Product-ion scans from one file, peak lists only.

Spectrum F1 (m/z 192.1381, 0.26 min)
61.0109 42
62.0186 6
79.0213 15
114.0913 2
120.9405 5
123.0080 6
150.9510 100
168.9615 30
192.1382 49

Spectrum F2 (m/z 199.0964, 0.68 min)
71.0492 5
91.0543 6
93.0700 5
107.0855 7
117.0699 9
135.0804 11
139.0754 7
163.0753 39
181.0858 16
199.0964 100

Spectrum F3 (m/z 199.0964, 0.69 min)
79.0542 23
91.0543 38
93.0699 31
97.0284 29
107.0855 29
117.0698 39
135.0803 41
163.0752 93
181.0858 24
199.0963 100

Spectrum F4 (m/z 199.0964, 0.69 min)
61.0286 31
67.0543 22
79.0543 51
91.0542 100
93.0699 45
97.0284 43
105.0699 27
107.0855 21
115.0542 39
117.0698 38

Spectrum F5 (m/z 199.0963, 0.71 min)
71.0492 5
91.0543 5
93.0700 4
107.0854 5
117.0698 7
135.0803 10
139.0751 7
163.0751 37
181.0857 14
199.0963 100

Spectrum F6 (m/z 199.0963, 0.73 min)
79.0542 22
91.0543 35
93.0699 27
97.0285 28
107.0855 26
117.0699 41
135.0804 42
163.0752 94
181.0857 22
199.0963 100

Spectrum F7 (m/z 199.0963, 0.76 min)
71.0491 3
91.0542 3
97.0283 3
117.0697 3
135.0802 6
139.0751 4
152.9509 3
163.0752 23
181.0859 12
199.0963 100

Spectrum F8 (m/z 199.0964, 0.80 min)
55.0546 43
69.0700 26
79.0542 52
91.0542 100
93.0702 41
97.0287 46
117.0698 52
135.0803 44
152.9512 43
163.0757 43

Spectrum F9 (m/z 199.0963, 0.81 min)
93.0695 2
97.0282 2
117.0696 3
135.0803 7
139.0750 2
152.9510 9
154.9669 3
163.0753 25
181.0857 11
199.0963 100

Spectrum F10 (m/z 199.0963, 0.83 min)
55.0546 68
69.0699 34
79.0541 80
91.0541 100
93.0699 79
97.0284 66
107.0855 34
135.0807 39
152.9512 69
163.0750 34

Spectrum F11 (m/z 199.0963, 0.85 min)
55.0543 54
57.0701 55
69.0699 43
70.0732 39
79.0211 42
91.0540 100
117.0697 46
122.9408 37
152.9511 99
170.9607 41

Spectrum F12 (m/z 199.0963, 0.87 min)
55.0544 37
79.0214 80
79.0543 26
83.0856 26
91.0542 91
93.0700 45
107.0852 23
152.9517 100
163.0757 27
169.8702 25

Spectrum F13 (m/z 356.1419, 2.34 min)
119.0490 4
147.0440 100

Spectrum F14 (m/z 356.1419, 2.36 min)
91.0544 44
119.0489 100
119.9850 7
147.0436 65
221.1391 12

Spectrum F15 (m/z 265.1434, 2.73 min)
62.0186 30
131.0849 42
142.9503 100
146.0306 25
183.1163 80
252.0694 24

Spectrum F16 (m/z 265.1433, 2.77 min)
62.0184 66
131.8601 57
142.9506 100
157.9429 53
183.1167 60
217.8679 96
224.9204 58
256.0360 50

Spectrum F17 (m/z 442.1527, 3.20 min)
74.0059 28
84.0446 34
88.0393 29
107.0855 22
133.1011 17
147.1166 20
155.0159 35
160.0514 16
219.0835 29
263.1276 100

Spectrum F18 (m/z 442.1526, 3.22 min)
56.0498 18
74.0060 31
84.0445 34
88.0393 23
107.0855 22
155.0159 31
160.0520 19
161.0961 17
219.0827 33
263.1277 100

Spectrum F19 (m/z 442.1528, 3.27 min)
74.0059 23
84.0443 30
88.0394 25
107.0858 23
116.0168 11
145.1012 12
147.1167 13
155.0155 32
219.0834 23
263.1280 100

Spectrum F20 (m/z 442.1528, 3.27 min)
88.0394 38
130.0501 42
249.0939 57
263.1278 100
277.0894 95
295.1000 72
318.1168 36
336.1264 38
364.1220 36
382.1327 35

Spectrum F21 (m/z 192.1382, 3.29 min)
79.0543 8
103.0541 4
105.0699 100
123.9647 3

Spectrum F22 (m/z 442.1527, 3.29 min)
88.0392 45
130.0502 43
249.0951 56
263.1280 100
277.0893 100
295.0996 83
318.1156 48
336.1271 38
364.1229 42
382.1311 38

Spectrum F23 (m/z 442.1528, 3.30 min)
74.0058 17
84.0445 44
88.0394 17
107.0857 13
112.0391 14
133.1013 12
155.0157 33
219.0838 40
247.0792 12
263.1272 100

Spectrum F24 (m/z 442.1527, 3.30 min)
88.0393 27
112.0394 8
130.0499 16
155.0158 15
247.0782 23
249.0939 24
259.0781 6
263.1276 100
277.0895 25
318.1161 17

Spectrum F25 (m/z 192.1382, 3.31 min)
71.0492 8
88.0756 2
105.0699 100
122.0964 86
192.1381 26

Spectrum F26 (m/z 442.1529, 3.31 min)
88.0396 53
130.0499 52
249.0944 53
263.1277 99
277.0885 100
295.1004 80
318.1159 44
336.1269 44
364.1208 34
382.1323 43

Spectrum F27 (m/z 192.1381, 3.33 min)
71.0492 8
88.0758 2
105.0699 100
122.0964 87
192.1382 25

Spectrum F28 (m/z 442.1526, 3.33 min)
74.0061 10
88.0390 32
155.0150 9
162.0204 23
247.0804 9
249.0940 30
259.0789 9
263.1270 100
277.0890 28
318.1137 31

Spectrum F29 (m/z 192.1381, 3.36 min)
71.0492 4
88.0758 2
105.0699 100
122.0964 25
192.1383 3

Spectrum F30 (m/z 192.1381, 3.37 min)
79.0543 8
103.0543 6
105.0699 100

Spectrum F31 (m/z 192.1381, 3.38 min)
71.0492 3
105.0699 100
122.0964 24
192.1380 3

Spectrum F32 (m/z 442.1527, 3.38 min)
84.0446 24
146.1361 19
161.0970 21
219.0833 30
221.1534 28
263.1283 100

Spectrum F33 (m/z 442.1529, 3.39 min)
88.0396 44
130.0504 47
247.0781 18
249.0943 47
263.1286 100
277.0881 98
295.1005 55
318.1170 47
336.1279 43
382.1305 25

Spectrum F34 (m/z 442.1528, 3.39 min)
84.0445 10
88.0394 21
162.0229 14
246.7455 10
247.0782 15
249.0947 46
259.0760 14
263.1279 100
277.0899 17
312.1916 11

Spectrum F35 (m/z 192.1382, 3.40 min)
71.0492 8
88.0758 2
105.0699 100
122.0964 90
192.1382 29

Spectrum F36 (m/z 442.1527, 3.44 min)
57.9320 22
84.0443 37
221.1488 54
263.1278 100
427.4356 33

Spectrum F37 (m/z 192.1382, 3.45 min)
79.0543 8
103.0542 6
105.0699 100

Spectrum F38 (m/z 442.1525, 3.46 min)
88.9419 25
263.1282 100
283.7613 22
306.3071 23
417.2319 27

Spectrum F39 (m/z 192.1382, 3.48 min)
61.0109 2
71.0492 8
105.0699 100
122.0964 90
123.9647 4
150.9509 4
192.1382 30

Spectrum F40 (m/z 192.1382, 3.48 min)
79.0542 8
103.0542 5
105.0699 100

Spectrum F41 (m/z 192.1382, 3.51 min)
61.0107 3
71.0492 7
88.0756 2
105.0699 100
122.0964 88
123.9644 5
150.9506 5
192.1381 33

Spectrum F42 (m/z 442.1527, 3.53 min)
86.0242 13
88.0393 15
92.9531 12
112.8851 11
130.0491 17
221.1549 15
249.0948 17
263.1290 100
292.9669 12
318.1142 17

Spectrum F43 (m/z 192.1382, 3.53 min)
61.0107 4
71.0493 7
105.0699 100
122.0964 84
123.9646 8
150.9507 6
168.9617 3
192.1382 34

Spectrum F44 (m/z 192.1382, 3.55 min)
61.0109 3
71.0493 2
105.0699 100
122.0964 21
123.9644 6
150.9511 3
192.1382 7

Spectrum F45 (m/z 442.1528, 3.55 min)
63.9356 25
66.0504 23
141.0547 24
146.9420 33
149.1030 27
221.1685 32
263.1271 100

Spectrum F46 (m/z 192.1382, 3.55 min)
61.0108 5
71.0492 7
105.0699 100
122.0964 89
123.9644 11
150.9509 7
192.1382 34

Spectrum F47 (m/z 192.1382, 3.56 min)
61.0107 2
64.9274 2
79.0542 7
103.0544 4
105.0699 100
120.9401 3
123.9647 5

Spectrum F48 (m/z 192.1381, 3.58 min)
61.0110 5
105.0699 100
122.0964 24
123.9644 9
150.9512 4
192.1381 8

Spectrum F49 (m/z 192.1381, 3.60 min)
61.0110 5
105.0699 100
122.0964 25
123.9644 11
150.9509 4
192.1379 8

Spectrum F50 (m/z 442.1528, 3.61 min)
50.7710 64
65.0367 63
84.8504 63
100.2939 66
124.5035 59
197.5601 62
253.9200 66
263.1271 100
347.5586 77

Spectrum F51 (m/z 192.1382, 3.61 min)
61.0107 6
71.0489 9
105.0699 100
122.0963 80
123.9644 13
128.0191 2
150.9507 10
168.9613 2
192.1380 38

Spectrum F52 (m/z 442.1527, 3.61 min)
52.9881 22
88.0394 37
221.1538 27
263.1287 100
277.0905 80
295.1004 49
301.8705 25

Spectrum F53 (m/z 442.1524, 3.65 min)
74.6975 73
84.0444 91
93.7895 77
101.4296 93
103.9760 73
160.4227 92
222.4731 79
263.1265 100

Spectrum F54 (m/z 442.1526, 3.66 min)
85.9639 53
88.0397 75
154.9375 64
186.8934 64
263.1282 100
342.3693 63
356.2846 59
367.1186 59

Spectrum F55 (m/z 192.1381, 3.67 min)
61.0109 8
71.0491 4
105.0699 100
122.0963 20
123.9643 13
150.9510 6
192.1386 13

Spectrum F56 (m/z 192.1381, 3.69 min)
61.0110 2
64.9275 6
79.0544 7
103.0543 4
105.0699 100
120.9405 2
123.9641 10

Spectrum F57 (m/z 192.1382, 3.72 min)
61.0109 2
64.9272 4
79.0543 7
103.0544 4
105.0699 100
120.9404 2
123.9643 10
192.1387 2

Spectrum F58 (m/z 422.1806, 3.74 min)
97.0435 70
182.9510 80
221.1487 100
341.1964 73

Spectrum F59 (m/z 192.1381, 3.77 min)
61.0108 6
64.9274 9
72.9372 6
79.0543 8
103.0541 3
105.0699 100
120.9408 2
123.9640 13

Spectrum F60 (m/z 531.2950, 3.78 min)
128.1692 91
219.8560 100
309.0121 85
454.1529 86
490.5398 87

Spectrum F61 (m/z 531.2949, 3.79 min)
103.0014 51
219.2143 55
219.8726 63
347.2010 100
365.2111 87
367.2277 58
383.2224 72
476.7408 56
499.6977 56
504.5891 51

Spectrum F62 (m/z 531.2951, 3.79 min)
56.8906 57
73.0425 65
91.0537 65
105.0700 84
119.0858 100
216.1321 62
221.1683 67

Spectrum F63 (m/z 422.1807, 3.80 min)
97.0889 76
181.0499 94
214.0919 74
221.1715 71
339.1195 100
357.1262 84

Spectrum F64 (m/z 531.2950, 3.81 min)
97.9270 57
221.1558 76
341.8247 67
365.2113 100
383.2238 73

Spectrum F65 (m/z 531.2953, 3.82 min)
67.0544 69
69.0333 84
86.9430 77
91.0546 91
107.0860 75
119.0853 100

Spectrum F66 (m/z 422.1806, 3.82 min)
50.0553 14
97.9261 15
117.1391 17
181.0498 21
205.0510 15
215.8367 100
307.0959 21
339.1233 61
357.1323 63

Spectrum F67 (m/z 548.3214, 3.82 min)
69.0334 48
87.0442 40
115.0387 100
139.0749 83
141.0907 82
165.0900 40
283.1680 36
311.1636 100
323.2005 82
365.2089 50

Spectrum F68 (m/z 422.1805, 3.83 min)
58.3658 60
92.5120 65
150.1935 56
164.6898 70
181.0481 100
185.1500 61
208.6381 59

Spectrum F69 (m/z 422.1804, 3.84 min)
130.0079 18
181.0501 22
198.0958 17
215.1297 68
215.1553 58
304.2712 22
339.1234 100
357.1328 93

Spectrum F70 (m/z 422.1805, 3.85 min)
52.9617 62
82.9974 51
173.0802 53
181.0490 100
221.1696 72
233.2593 63
300.7682 64
342.8752 57
407.1335 62
409.1787 58

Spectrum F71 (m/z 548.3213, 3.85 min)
69.0337 72
81.0386 66
88.9612 73
215.7819 71
219.8736 100
470.2261 70
490.2523 75

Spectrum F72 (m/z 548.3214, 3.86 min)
58.4222 92
65.2221 89
72.7309 92
89.2265 87
95.6504 98
127.7879 92
168.5283 100
254.7608 94
276.4819 99
422.8071 96

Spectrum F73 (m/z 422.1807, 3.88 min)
116.8382 17
158.9204 18
181.0492 22
219.8534 22
307.0955 19
339.1220 100
357.1310 83
369.1310 22

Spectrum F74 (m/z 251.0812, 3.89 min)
195.0919 2
208.0630 49
222.0781 1
223.0864 2
236.0578 5
251.0814 100

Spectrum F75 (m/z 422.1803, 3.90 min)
101.9878 64
214.0652 65
219.8582 100
221.8337 59
329.1791 62
398.7798 55

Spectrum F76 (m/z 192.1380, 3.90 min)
61.0108 12
71.0489 4
105.0700 100
105.9629 5
122.0965 38
123.9644 35
128.0196 3
150.9511 17
168.9624 3
192.1373 26

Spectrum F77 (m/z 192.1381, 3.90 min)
61.0111 8
64.9275 4
72.9371 3
105.0700 100
109.9030 2
120.9409 4
123.9647 26
150.9516 2
171.0379 3
192.1391 4

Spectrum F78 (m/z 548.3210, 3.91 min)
221.1561 100
346.3719 86
352.3520 85
529.4995 80

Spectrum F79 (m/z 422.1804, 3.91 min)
169.0061 14
181.0492 18
189.0889 12
215.0501 20
215.0750 100
304.2389 15
339.1218 62
357.1325 59
415.9926 13

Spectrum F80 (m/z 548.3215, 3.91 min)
139.0747 100
141.1738 24
257.9335 25
358.8447 27
447.3415 27

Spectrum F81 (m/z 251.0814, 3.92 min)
195.0916 1
208.0630 47
222.0785 1
223.0870 2
236.0579 5
251.0813 100

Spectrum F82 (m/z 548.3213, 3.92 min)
69.0336 39
139.0752 33
208.8680 19
215.8707 100
411.9025 20

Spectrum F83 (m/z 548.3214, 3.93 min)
69.0335 90
93.0700 21
215.8596 100
289.8272 22
483.4968 22

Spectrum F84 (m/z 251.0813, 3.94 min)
208.0631 6
236.0581 1
251.0814 100

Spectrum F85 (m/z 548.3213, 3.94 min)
80.0319 15
139.0748 21
139.9746 17
215.8674 100
304.2508 24
428.4366 21

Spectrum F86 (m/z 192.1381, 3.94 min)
61.0109 14
71.0495 5
105.0699 61
106.9665 7
122.0964 100
123.9644 35
128.0194 8
150.9507 34
168.9617 6
192.1381 91

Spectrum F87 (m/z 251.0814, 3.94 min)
195.0919 2
208.0630 48
222.0791 1
223.0865 2
236.0579 5
251.0814 100

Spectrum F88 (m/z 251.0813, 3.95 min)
179.0600 2
180.0681 33
195.0916 3
198.0786 16
208.0630 100
251.0814 12

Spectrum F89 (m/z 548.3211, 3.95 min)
50.2193 49
51.6158 44
69.0336 65
70.5088 46
142.2410 50
219.8689 100
265.1624 58

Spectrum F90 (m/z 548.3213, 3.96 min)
82.0798 29
96.0171 29
188.0964 31
215.8519 66
215.8760 100
304.2381 32

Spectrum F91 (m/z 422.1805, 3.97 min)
54.9457 15
181.0490 20
219.8593 19
339.1221 100
357.1339 75

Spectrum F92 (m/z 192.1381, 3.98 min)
61.0108 17
71.0489 5
105.0700 100
105.9630 6
106.9660 4
122.0964 41
123.9644 39
128.0190 13
150.9513 16
192.1380 34

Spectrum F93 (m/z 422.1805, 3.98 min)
56.0462 48
165.1859 47
181.0491 100
219.8587 72
245.3078 52
310.7054 47

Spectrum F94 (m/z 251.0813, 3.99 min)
208.0630 5
236.0583 2
251.0814 100

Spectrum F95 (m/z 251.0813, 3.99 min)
195.0912 2
208.0629 47
222.0790 1
223.0864 2
236.0578 5
251.0813 100

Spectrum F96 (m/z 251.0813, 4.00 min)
179.0603 2
180.0681 34
195.0914 3
198.0787 17
208.0630 100
251.0814 13

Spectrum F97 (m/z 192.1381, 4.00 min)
61.0107 16
73.9721 4
105.0699 100
105.9629 6
122.0962 49
123.9645 35
128.0193 4
150.8532 4
150.9511 18
192.1383 36

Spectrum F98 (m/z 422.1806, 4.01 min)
58.9132 69
114.0376 69
181.0495 95
221.1663 100
252.0231 78
346.3004 68

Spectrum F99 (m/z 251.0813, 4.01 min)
208.0629 5
236.0579 1
251.0813 100

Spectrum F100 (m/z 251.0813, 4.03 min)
179.0603 3
180.0681 32
195.0918 3
198.0788 16
208.0631 100
251.0815 12
